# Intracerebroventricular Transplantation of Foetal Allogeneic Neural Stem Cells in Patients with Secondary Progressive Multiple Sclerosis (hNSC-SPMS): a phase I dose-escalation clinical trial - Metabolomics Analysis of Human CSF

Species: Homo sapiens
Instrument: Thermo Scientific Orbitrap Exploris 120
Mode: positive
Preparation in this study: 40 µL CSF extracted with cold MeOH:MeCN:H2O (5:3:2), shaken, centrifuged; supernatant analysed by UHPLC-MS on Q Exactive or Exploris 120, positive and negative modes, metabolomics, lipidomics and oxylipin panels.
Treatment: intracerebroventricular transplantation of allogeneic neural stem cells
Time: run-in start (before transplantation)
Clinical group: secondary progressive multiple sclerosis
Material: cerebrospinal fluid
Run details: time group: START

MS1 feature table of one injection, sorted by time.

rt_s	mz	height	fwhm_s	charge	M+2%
42	146.118	7.9e5	1	-	-
42	310.113	4.0e5	2	-	-
42	170.033	2.7e5	2	-	-
42	233.063	2.4e5	1	-	-
42	335.095	2.3e5	1	-	-
42	137.051	2.2e5	1	-	-
42	245.136	2.1e5	1	-	-
42	138.055	1.6e5	2	-	-
42	579.171	1.4e5	2	-	-
42	277.089	1.2e5	2	-	-
42	187.058	4.6e5	1	-	-
42	131.118	4.4e5	2	-	-
42	110.060	1.3e5	1	-	-
42	129.054	1.2e5	2	-	-
42	505.153	1.2e5	2	-	-
42	653.190	5.9e4	2	-	-
42	245.077	8.9e5	1	-	-
42	177.039	8.6e5	1	-	-
42	388.135	8.2e5	1	-	-
42	230.990	7.1e5	1	-	-
42	221.003	6.4e5	1	-	-
42	314.085	5.7e5	1	-	-
42	244.079	5.3e5	2	-	-
42	176.128	4.9e5	1	-	-
42	198.087	4.9e5	1	-	-
42	188.128	4.0e5	1	-	-
42	349.062	3.9e5	1	-	-
42	246.108	3.6e5	1	-	-
42	417.061	3.0e5	1	-	-
42	175.108	2.8e5	1	-	-
42	212.103	2.8e5	1	-	-
42	257.074	2.8e5	1	-	-
42	129.018	2.2e5	1	-	-
42	269.074	1.7e5	1	-	-
42	186.076	1.2e5	2	-	-
42	190.071	1.2e5	1	-	-
42	186.112	9.0e5	1	-	-
42	252.972	8.5e5	1	-	-
42	148.043	8.0e5	1	-	-
42	158.118	6.9e5	1	-	-
